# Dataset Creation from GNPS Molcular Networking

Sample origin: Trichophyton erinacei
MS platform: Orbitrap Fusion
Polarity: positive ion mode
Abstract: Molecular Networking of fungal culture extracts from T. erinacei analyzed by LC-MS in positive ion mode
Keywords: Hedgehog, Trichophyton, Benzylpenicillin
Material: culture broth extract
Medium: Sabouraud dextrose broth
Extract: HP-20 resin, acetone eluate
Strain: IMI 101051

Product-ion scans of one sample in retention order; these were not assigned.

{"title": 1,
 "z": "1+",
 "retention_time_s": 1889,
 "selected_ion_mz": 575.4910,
 "mz": [165.043, 187.111, 203.020, 209.192, 217.116, 221.005, 239.228, 263.280, 264.319, 313.235, 319.239, 320.278, 333.286, 335.371, 361.271, 415.300, 473.476, 483.724],
 "intensity": [6, 5, 11, 8, 4, 8, 52, 100, 4, 6, 33, 3, 4, 3, 6, 5, 5, 4]}

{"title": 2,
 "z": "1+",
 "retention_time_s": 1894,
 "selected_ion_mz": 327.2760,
 "mz": [127.109, 128.088],
 "intensity": [100, 13]}

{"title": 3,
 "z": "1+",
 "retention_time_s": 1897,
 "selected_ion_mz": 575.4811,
 "mz": [163.127, 175.177, 189.143, 199.186, 201.102, 207.207, 221.195, 222.123, 239.262, 240.253, 245.193, 249.243, 255.134, 261.148, 263.209, 264.184, 313.330, 314.214, 319.242, 320.125, 501.454, 502.352, 519.252, 557.377],
 "intensity": [3, 12, 13, 4, 3, 3, 9, 6, 69, 14, 25, 4, 3, 8, 100, 21, 7, 4, 63, 8, 26, 12, 11, 6]}

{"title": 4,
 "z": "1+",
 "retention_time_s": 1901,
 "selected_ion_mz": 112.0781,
 "mz": [57.960, 71.032, 83.046, 85.037],
 "intensity": [5, 21, 12, 100]}

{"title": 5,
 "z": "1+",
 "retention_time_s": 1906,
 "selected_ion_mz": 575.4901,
 "mz": [175.944, 185.217, 199.174, 213.173, 235.159, 239.206, 240.160, 243.232, 245.218, 263.234, 264.265, 297.354, 301.316, 313.267, 319.248, 320.230, 335.241, 484.455, 501.479, 519.484, 544.404, 557.228],
 "intensity": [9, 5, 5, 8, 15, 51, 14, 9, 20, 62, 17, 18, 14, 10, 100, 10, 7, 3, 9, 14, 3, 7]}

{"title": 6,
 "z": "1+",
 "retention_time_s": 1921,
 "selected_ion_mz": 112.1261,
 "mz": [57.953, 71.092, 83.070, 85.082],
 "intensity": [6, 23, 11, 100]}

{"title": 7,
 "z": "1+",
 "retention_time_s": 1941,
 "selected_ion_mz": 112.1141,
 "mz": [57.999, 70.966, 83.027, 85.056],
 "intensity": [6, 18, 10, 100]}

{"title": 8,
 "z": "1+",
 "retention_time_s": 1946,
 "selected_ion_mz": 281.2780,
 "mz": [97.097, 249.056, 265.031, 266.046],
 "intensity": [23, 15, 100, 24]}

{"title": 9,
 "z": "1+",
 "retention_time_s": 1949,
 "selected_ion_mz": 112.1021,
 "mz": [57.982, 71.013, 82.981, 85.026],
 "intensity": [7, 17, 10, 100]}

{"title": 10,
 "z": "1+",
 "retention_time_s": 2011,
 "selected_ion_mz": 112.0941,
 "mz": [57.985, 71.057, 82.982, 85.029],
 "intensity": [7, 20, 12, 100]}

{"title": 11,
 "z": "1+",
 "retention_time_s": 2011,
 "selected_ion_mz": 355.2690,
 "mz": [127.131, 137.054, 155.089, 156.042],
 "intensity": [85, 7, 100, 13]}

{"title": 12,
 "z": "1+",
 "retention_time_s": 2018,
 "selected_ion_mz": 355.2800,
 "mz": [127.088, 128.028, 137.103, 155.129, 156.190],
 "intensity": [70, 4, 8, 100, 7]}

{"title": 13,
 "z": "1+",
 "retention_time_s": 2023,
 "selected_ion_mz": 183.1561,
 "mz": [70.093, 127.078, 139.169, 155.135, 156.163],
 "intensity": [7, 14, 6, 100, 7]}

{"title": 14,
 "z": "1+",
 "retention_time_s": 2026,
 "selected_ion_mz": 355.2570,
 "mz": [127.134, 137.049, 155.105, 155.955],
 "intensity": [88, 9, 100, 10]}

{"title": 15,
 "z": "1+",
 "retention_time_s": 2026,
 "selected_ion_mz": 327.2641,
 "mz": [109.162, 127.110, 128.160],
 "intensity": [13, 100, 12]}

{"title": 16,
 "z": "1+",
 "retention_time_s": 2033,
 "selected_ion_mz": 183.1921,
 "mz": [69.974, 127.078, 138.158, 139.128, 155.121, 156.117],
 "intensity": [6, 13, 96, 7, 100, 10]}

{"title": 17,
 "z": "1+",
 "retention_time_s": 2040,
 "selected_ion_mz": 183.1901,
 "mz": [70.007, 127.116, 138.122, 139.127, 155.138, 156.108],
 "intensity": [5, 15, 98, 10, 100, 10]}

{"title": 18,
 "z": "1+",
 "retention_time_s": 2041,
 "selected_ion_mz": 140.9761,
 "mz": [80.918, 94.944, 98.964, 100.961, 108.972, 110.996, 112.015, 112.930, 120.104, 121.032, 122.014, 125.025, 127.044, 134.852],
 "intensity": [7, 30, 11, 3, 35, 100, 7, 39, 8, 42, 6, 7, 24, 5]}

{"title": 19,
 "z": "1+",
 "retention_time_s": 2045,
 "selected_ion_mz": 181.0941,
 "mz": [125.089, 126.085, 134.041, 135.073, 136.123, 137.053, 139.067, 152.022, 153.033, 154.064, 163.104, 164.024],
 "intensity": [48, 3, 4, 7, 5, 5, 6, 6, 100, 7, 23, 6]}

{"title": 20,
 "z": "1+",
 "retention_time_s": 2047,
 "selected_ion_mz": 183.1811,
 "mz": [70.030, 127.155, 138.139, 139.165, 155.158, 156.154],
 "intensity": [5, 15, 91, 9, 100, 10]}

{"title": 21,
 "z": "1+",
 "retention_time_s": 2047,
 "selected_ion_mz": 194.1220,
 "mz": [70.064, 71.006, 80.051, 98.027, 104.998, 107.090, 109.050, 114.054, 124.010, 126.158, 133.127, 133.956, 135.042, 138.048, 147.129, 148.079, 149.169, 149.971, 150.896, 152.098, 153.012, 163.945, 165.065, 166.086, 167.006, 175.150, 176.038, 177.028, 185.156],
 "intensity": [72, 14, 6, 13, 24, 15, 3, 3, 5, 6, 7, 5, 4, 31, 6, 9, 9, 14, 15, 39, 11, 5, 54, 100, 58, 49, 26, 5, 13]}

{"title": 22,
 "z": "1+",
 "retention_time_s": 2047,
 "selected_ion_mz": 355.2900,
 "mz": [109.023, 127.075, 128.141, 137.169, 155.097, 156.061],
 "intensity": [8, 70, 4, 10, 100, 5]}

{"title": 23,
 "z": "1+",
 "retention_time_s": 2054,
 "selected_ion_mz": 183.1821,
 "mz": [127.047, 138.171, 139.078, 155.141, 156.112],
 "intensity": [15, 100, 7, 99, 11]}

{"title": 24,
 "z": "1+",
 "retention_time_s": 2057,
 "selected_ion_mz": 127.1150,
 "mz": [70.079, 82.057, 98.070, 99.116, 100.041],
 "intensity": [16, 44, 8, 100, 6]}

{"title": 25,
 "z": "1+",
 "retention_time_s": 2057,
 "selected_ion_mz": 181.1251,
 "mz": [69.956, 125.130, 135.081, 136.080, 137.158, 137.944, 139.008, 151.071, 152.049, 153.051, 154.033, 163.088, 164.101],
 "intensity": [5, 52, 5, 5, 4, 4, 3, 3, 5, 100, 9, 26, 6]}

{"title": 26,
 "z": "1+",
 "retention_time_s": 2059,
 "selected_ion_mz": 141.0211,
 "mz": [93.960, 94.959, 98.918, 108.038, 108.997, 109.999, 110.960, 112.089, 113.030, 114.050, 120.139, 120.961, 122.035, 123.065, 126.990],
 "intensity": [4, 27, 11, 4, 33, 12, 100, 10, 43, 4, 5, 47, 3, 7, 31]}

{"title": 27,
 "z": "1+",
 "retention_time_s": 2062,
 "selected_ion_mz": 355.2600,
 "mz": [109.130, 127.117, 128.106, 137.134, 155.127, 156.160],
 "intensity": [6, 62, 3, 13, 100, 4]}

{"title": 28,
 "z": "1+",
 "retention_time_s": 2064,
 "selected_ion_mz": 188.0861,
 "mz": [57.991, 69.082, 70.994, 72.038, 74.054, 80.991, 82.048, 83.996, 85.019, 86.005, 96.018, 97.012, 98.098, 99.082, 100.075, 109.060, 110.118, 111.004, 112.132, 114.130, 115.047, 122.004, 126.978, 128.015, 130.111, 140.030, 142.077, 143.046, 145.102, 146.020, 158.065, 159.087, 160.111, 160.969, 169.038, 169.999],
 "intensity": [48, 13, 9, 23, 9, 23, 8, 11, 11, 20, 5, 32, 44, 7, 21, 5, 8, 9, 12, 17, 33, 12, 33, 27, 6, 31, 89, 5, 18, 19, 37, 27, 100, 17, 5, 60]}

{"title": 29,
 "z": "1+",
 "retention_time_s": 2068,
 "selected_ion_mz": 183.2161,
 "mz": [70.088, 127.082, 138.132, 139.146, 156.185],
 "intensity": [6, 13, 100, 11, 10]}

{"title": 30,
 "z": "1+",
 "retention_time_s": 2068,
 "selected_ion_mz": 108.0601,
 "mz": [52.841, 53.943, 79.126, 80.057, 81.001],
 "intensity": [7, 11, 9, 100, 89]}

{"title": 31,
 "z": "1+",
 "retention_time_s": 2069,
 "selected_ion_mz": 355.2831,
 "mz": [109.069, 127.127, 128.039, 137.116, 155.088, 155.996],
 "intensity": [12, 74, 4, 8, 100, 11]}

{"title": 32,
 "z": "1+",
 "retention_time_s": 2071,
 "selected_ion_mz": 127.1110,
 "mz": [70.011, 82.070, 98.050, 99.128, 99.994],
 "intensity": [13, 38, 7, 100, 4]}

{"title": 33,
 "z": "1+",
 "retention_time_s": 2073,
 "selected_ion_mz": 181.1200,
 "mz": [70.040, 121.149, 125.049, 132.991, 134.044, 135.005, 137.088, 139.073, 151.109, 152.115, 153.044, 154.054, 163.111, 164.057],
 "intensity": [5, 4, 54, 3, 4, 5, 5, 4, 3, 8, 100, 9, 21, 4]}

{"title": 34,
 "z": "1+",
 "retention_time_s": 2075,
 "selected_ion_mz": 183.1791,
 "mz": [69.957, 127.119, 138.140, 139.053, 155.136, 156.103],
 "intensity": [6, 12, 93, 8, 100, 12]}

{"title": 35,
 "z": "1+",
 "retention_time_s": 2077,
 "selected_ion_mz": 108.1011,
 "mz": [52.946, 78.971, 79.970, 81.037],
 "intensity": [5, 8, 86, 100]}

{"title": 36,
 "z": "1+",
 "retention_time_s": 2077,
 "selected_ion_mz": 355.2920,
 "mz": [127.157, 137.112, 155.094, 156.048],
 "intensity": [84, 9, 100, 6]}

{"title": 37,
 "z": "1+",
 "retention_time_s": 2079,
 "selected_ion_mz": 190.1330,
 "mz": [57.985, 86.029, 88.045, 100.129, 112.138, 124.137, 127.105, 130.143, 145.007, 147.104, 154.093, 161.099, 162.116, 163.066, 172.101, 173.050],
 "intensity": [39, 5, 5, 8, 12, 4, 5, 6, 3, 3, 6, 10, 15, 19, 100, 7]}

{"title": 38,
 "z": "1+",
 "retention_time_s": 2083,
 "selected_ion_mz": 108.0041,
 "mz": [78.893, 79.992, 80.922, 93.027],
 "intensity": [7, 100, 20, 6]}

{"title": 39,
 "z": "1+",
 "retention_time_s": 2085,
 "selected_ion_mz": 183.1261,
 "mz": [70.027, 127.125, 138.159, 139.110, 155.182, 156.158],
 "intensity": [5, 13, 83, 4, 100, 5]}

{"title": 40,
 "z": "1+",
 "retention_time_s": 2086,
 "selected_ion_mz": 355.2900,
 "mz": [109.062, 127.110, 128.037, 137.167, 155.121, 156.080],
 "intensity": [9, 86, 4, 11, 100, 8]}
